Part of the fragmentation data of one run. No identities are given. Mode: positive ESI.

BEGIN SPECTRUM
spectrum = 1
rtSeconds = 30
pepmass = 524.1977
Peak m/z  norm. int.
86.0980  4
119.0463  4
123.0449  13
132.1046  4
136.0526  4
136.0764  71
137.0782  5
147.0442  5
152.0565  20
165.0547  81
166.0589  10
182.0814  100
183.0827  11
224.0825  3
484.1815  3
END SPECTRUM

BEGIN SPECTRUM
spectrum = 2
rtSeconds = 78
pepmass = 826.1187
Peak m/z  norm. int.
146.0597  1
188.0708  28
189.0745  4
205.0974  18
206.0996  2
540.0087  1
622.0291  100
623.0319  16
624.0354  2
END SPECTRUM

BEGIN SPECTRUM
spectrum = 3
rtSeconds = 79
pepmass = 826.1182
Peak m/z  norm. int.
146.0599  1
188.0707  28
189.0740  4
205.0977  17
206.1016  2
540.0002  1
622.0290  100
623.0323  14
624.0338  2
END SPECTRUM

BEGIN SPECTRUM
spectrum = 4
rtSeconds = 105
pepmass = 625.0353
Peak m/z  norm. int.
331.9539  1
393.9709  2
413.9771  2
415.9732  1
455.9878  2
475.9945  2
477.9887  4
540.0059  10
541.0088  1
558.0167  3
622.0291  100
623.0322  18
END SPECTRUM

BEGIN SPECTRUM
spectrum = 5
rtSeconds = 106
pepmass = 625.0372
Peak m/z  norm. int.
393.9708  2
413.9778  2
415.9721  2
455.9870  2
475.9937  2
477.9897  4
540.0060  11
541.0078  1
558.0166  4
622.0290  100
623.0316  18
END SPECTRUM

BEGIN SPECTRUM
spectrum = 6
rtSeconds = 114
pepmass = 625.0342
Peak m/z  norm. int.
331.9537  1
393.9702  2
413.9762  1
415.9726  1
455.9882  2
475.9936  2
477.9899  4
540.0056  10
541.0093  1
558.0170  4
622.0292  100
623.0320  18
END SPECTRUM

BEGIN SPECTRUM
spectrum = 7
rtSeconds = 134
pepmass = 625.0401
Peak m/z  norm. int.
331.9534  1
393.9702  2
413.9769  2
415.9718  2
455.9866  2
475.9935  3
477.9887  4
540.0058  11
541.0085  1
558.0157  4
622.0290  100
623.0315  18
END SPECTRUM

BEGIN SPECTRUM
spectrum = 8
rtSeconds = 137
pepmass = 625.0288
Peak m/z  norm. int.
393.9702  2
413.9769  1
415.9726  1
455.9881  2
475.9935  2
477.9892  4
540.0057  10
541.0089  1
558.0169  3
622.0291  100
623.0320  18
END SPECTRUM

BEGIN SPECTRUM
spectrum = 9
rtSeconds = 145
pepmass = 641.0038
Peak m/z  norm. int.
602.0240  100
END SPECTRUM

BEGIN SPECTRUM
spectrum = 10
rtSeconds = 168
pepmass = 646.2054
Peak m/z  norm. int.
164.0712  3
166.0831  4
235.1075  8
236.1182  5
265.0808  3
279.0981  100
280.1025  16
281.0959  3
295.1305  5
297.1077  9
339.1198  37
340.1249  8
644.0124  14
END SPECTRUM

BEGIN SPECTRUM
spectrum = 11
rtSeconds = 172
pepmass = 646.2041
Peak m/z  norm. int.
235.1119  5
236.1098  4
262.0756  3
265.0808  5
269.0970  4
279.0981  100
280.1031  16
281.1131  3
297.1079  11
307.0926  4
339.1199  45
340.1219  8
531.3182  7
542.1925  12
543.2028  3
622.0322  4
644.0107  7
END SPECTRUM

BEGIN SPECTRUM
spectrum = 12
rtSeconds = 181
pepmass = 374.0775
Peak m/z  norm. int.
89.0400  2
107.0494  1
117.0339  8
124.9921  3
129.1025  2
135.0439  16
136.0492  2
143.0024  4
145.0297  10
161.0142  3
163.0390  100
164.0415  8
169.0160  2
170.9944  3
185.0118  3
189.0043  3
193.0487  6
203.0213  3
205.0407  2
211.0288  2
213.0060  2
215.0509  4
219.0009  1
231.0175  3
237.0210  2
249.0279  4
255.0184  6
267.0415  2
273.0291  11
274.0341  2
291.0285  1
317.0529  2
323.0461  1
345.0516  1
359.0842  2
369.0484  1
END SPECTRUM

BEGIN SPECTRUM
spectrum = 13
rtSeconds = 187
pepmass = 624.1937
Peak m/z  norm. int.
177.0551  5
393.9702  2
413.9757  1
415.9727  1
455.9877  2
475.9927  2
477.9893  4
540.0057  10
541.0094  1
558.0168  4
622.0292  100
END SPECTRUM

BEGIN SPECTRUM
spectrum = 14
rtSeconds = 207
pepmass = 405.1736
Peak m/z  norm. int.
84.0802  2
86.0975  2
110.0699  2
119.0509  2
120.0842  3
127.0379  2
129.1028  3
137.0615  3
151.1089  3
173.1314  2
193.1197  3
207.0653  2
207.1394  2
211.0756  3
211.1336  4
223.0630  4
224.0654  4
239.0400  2
245.0439  3
267.0333  2
273.1285  3
307.1086  3
360.1809  2
405.1746  100
END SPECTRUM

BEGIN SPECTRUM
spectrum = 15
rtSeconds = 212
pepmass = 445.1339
Peak m/z  norm. int.
84.0815  2
116.0710  1
117.0362  3
120.0833  4
129.1035  4
134.0375  1
136.0765  4
141.0178  3
145.0291  24
146.0294  4
149.0612  2
157.0977  5
177.0546  100
178.0589  13
179.0655  2
185.0926  3
185.1671  2
201.1253  5
217.1333  1
229.1573  3
251.1051  2
299.0991  2
332.1566  1
353.0855  2
END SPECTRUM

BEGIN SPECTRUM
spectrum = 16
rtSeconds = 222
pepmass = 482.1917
Peak m/z  norm. int.
95.0600  12
121.0635  6
164.0717  20
244.1063  9
258.1257  100
259.1256  30
271.0588  8
272.0610  6
364.1659  13
END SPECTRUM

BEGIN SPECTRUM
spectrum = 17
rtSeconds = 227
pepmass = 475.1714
Peak m/z  norm. int.
129.1011  4
130.0482  4
137.0610  11
147.0424  4
164.0714  39
165.0758  4
177.0526  4
221.0943  4
235.1081  38
236.1082  4
261.0863  9
262.0714  15
263.0714  3
265.0824  6
279.0987  100
280.1019  16
293.1522  4
401.1358  11
473.2080  5
END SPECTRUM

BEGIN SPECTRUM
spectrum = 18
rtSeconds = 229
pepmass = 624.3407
Peak m/z  norm. int.
393.9703  2
413.9768  1
415.9731  1
455.9882  2
475.9939  2
477.9891  4
540.0066  10
541.0096  1
558.0174  4
622.0292  100
END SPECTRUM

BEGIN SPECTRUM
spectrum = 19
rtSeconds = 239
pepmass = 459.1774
Peak m/z  norm. int.
72.0435  4
86.0955  2
121.0650  12
137.0589  3
150.0563  2
164.0704  42
165.0746  3
190.0872  6
221.0911  4
233.0945  3
235.1088  38
236.1104  6
237.1335  2
261.0866  11
262.0708  19
263.0764  2
264.1227  2
265.0833  6
278.1391  7
279.0977  100
280.1022  18
296.1596  2
325.1590  2
385.1360  13
386.1435  3
END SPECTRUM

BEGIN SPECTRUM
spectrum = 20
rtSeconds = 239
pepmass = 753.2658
Peak m/z  norm. int.
84.0814  2
87.0544  2
129.1016  4
136.0766  2
137.0597  1
147.0771  2
164.0709  4
169.1349  1
183.1473  3
189.0887  1
211.1451  1
213.0903  1
226.1596  2
230.1131  4
236.0934  2
250.1079  100
251.1095  15
252.1112  1
271.0597  23
272.0633  4
293.1516  1
301.0725  2
317.1485  1
372.1432  17
373.1507  4
414.1529  2
433.1224  1
446.1813  50
447.1832  12
448.1947  2
502.2605  1
557.1932  8
558.1964  3
559.1915  1
END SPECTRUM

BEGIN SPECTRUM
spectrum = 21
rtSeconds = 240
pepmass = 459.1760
Peak m/z  norm. int.
121.0640  13
164.0700  56
165.0752  9
190.0864  8
217.0938  4
221.0880  8
232.0694  6
233.0975  6
235.1064  33
236.1133  5
244.1703  6
261.0912  10
262.0721  21
265.0826  7
278.1404  21
279.0978  100
279.1459  12
280.1005  22
296.1491  5
341.1534  5
385.1363  12
386.1435  6
END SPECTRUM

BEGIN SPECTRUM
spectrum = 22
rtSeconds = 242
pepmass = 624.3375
Peak m/z  norm. int.
331.9529  1
393.9687  2
413.9757  1
415.9702  1
455.9861  2
475.9915  2
477.9878  4
540.0046  10
541.0056  1
558.0145  3
622.0269  100
END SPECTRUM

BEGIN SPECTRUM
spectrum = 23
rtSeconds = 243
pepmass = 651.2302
Peak m/z  norm. int.
86.0952  3
120.0804  2
121.0637  2
129.1005  4
136.0718  2
143.1157  1
162.0224  1
164.0696  23
165.0750  2
179.0473  2
270.1126  4
271.0592  100
271.1157  1
272.0640  18
273.0677  2
308.0887  1
519.1094  1
END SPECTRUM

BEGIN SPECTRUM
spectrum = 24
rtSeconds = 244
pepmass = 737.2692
Peak m/z  norm. int.
86.0969  1
120.0803  1
121.0645  2
129.1018  2
164.0709  3
250.1076  100
251.1111  17
252.1127  2
310.1293  1
356.1495  14
357.1552  4
429.3075  1
430.1862  34
431.1877  10
432.1915  2
557.1893  3
558.1888  1
END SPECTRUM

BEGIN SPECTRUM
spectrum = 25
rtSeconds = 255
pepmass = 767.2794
Peak m/z  norm. int.
86.0976  5
120.0815  4
129.1026  4
156.0744  3
250.1074  9
251.1068  2
264.0755  3
264.1230  100
265.1262  17
266.1283  3
311.0813  3
333.0634  11
386.1595  18
387.1643  6
455.2263  5
460.1963  19
461.2023  7
527.2083  7
END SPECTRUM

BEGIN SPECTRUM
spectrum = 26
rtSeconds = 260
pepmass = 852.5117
Peak m/z  norm. int.
852.5121  100
852.9017  1
853.0027  1
END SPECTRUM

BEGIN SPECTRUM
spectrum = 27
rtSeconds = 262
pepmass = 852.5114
Peak m/z  norm. int.
852.5116  100
END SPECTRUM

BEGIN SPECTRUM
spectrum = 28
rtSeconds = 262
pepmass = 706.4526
Peak m/z  norm. int.
129.1030  1
706.4535  100
END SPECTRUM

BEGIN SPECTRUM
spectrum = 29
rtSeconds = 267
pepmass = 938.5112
Peak m/z  norm. int.
189.0752  1
894.5222  5
895.5242  2
896.5255  1
938.5118  100
END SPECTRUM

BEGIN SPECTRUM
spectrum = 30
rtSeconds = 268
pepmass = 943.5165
Peak m/z  norm. int.
129.1022  2
169.1351  2
173.1305  1
189.0786  1
300.1183  1
425.2441  2
472.1995  1
735.4560  1
895.5302  10
896.5339  5
897.5385  1
938.5090  2
939.3312  1
939.5156  100
940.1731  2
940.5186  72
940.8447  5
941.1847  2
941.4025  1
941.5195  21
943.5195  8
END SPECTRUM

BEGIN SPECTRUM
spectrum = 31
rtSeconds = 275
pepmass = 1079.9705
Peak m/z  norm. int.
70.0663  7
74.0609  5
86.0970  29
116.0709  100
120.0789  9
129.1018  6
131.0801  5
136.0753  15
143.1193  15
159.0790  7
171.1078  5
185.0913  8
187.1008  6
187.1458  28
217.1349  20
229.1597  10
245.1283  10
263.1402  10
272.1562  7
284.1648  5
360.1887  7
1014.1147  5
1039.6887  5
1044.2052  5
1046.9376  6
1050.6909  5
1050.9552  11
1051.2074  7
1051.4565  7
1072.2115  6
1072.7162  8
1072.9694  10
1074.9680  5
1075.2288  6
1075.9780  9
1079.9683  68
END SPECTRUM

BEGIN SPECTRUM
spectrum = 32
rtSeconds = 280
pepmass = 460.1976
Peak m/z  norm. int.
137.0594  10
164.0706  37
250.1080  11
264.1229  100
265.1255  15
266.1354  4
386.1584  10
END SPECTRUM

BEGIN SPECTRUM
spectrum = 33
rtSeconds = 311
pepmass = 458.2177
Peak m/z  norm. int.
121.0661  5
164.0715  30
165.0734  3
264.1201  4
278.1392  100
279.1432  24
384.1869  4
END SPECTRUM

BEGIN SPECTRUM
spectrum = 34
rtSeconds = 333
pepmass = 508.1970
Peak m/z  norm. int.
131.0497  15
132.0543  5
164.0700  21
298.1121  5
312.1235  100
313.1262  26
434.1609  12
435.1635  5
END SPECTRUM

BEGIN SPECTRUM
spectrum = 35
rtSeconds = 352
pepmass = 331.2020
Peak m/z  norm. int.
112.0763  5
115.0509  2
135.0447  25
136.0504  3
143.0499  7
171.0453  8
173.0586  5
201.0014  2
201.0551  100
202.0594  11
203.0566  3
286.1458  66
287.1479  12
END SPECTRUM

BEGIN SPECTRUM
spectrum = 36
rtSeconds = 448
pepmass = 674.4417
Peak m/z  norm. int.
81.0700  3
124.9981  4
184.0747  100
185.0786  8
239.2382  4
575.5034  26
576.5082  11
577.5145  3
674.4362  5
END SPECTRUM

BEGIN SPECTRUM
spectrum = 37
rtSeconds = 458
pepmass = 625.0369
Peak m/z  norm. int.
331.9550  1
393.9710  2
413.9771  2
415.9732  1
455.9878  2
475.9931  2
477.9892  4
540.0061  10
541.0085  2
558.0164  4
622.0293  100
623.0322  18
END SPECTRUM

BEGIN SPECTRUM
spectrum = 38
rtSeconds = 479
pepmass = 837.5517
Peak m/z  norm. int.
95.0867  6
109.1026  3
121.1016  2
137.1334  3
184.0699  4
239.2420  6
265.2516  5
283.0193  4
313.2715  4
575.5014  43
576.4464  3
576.5104  18
577.5217  100
578.5233  50
579.5204  7
776.5905  3
782.4753  3
782.5629  5
END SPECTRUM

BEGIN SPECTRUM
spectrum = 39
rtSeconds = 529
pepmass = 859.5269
Peak m/z  norm. int.
265.0071  2
265.2513  2
283.0197  100
284.0220  9
285.0193  2
339.2879  1
575.5052  9
576.5087  4
577.5240  11
578.5236  7
579.5245  3
597.4949  3
598.4840  2
599.5056  3
601.5305  1
603.2894  1
603.5344  8
604.5393  2
857.5163  14
859.5253  16
END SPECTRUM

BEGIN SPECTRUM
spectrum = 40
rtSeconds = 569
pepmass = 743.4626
Peak m/z  norm. int.
121.0999  3
148.9984  17
184.0716  4
267.2708  2
306.2790  100
307.2320  2
307.2829  27
308.2954  10
310.3123  2
337.2760  6
339.2919  3
433.2306  3
465.2351  4
466.2467  2
595.4732  8
596.4692  2
597.4663  2
597.4986  3
599.5018  3
601.5157  6
602.5286  3
603.5320  12
604.5368  7
605.5480  17
606.5533  3
617.4539  17
618.4547  8
741.4503  3
743.4579  25
END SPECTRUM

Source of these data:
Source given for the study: food metagenome
Instrument: maXis
Preparation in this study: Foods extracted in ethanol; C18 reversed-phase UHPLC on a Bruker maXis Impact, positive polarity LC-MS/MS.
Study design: Untargeted LC-MS/MS metabolomics of simple and complex foods extracted in ethanol, part of a global food survey (plate 1). Samples were run at different dilutions alongside solvent blanks and standard mixes.
Extract: ethanol
Method: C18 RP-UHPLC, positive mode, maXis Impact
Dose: 10x dilution
Material: food
Dataset: FOOD Project - Plate 1
Repository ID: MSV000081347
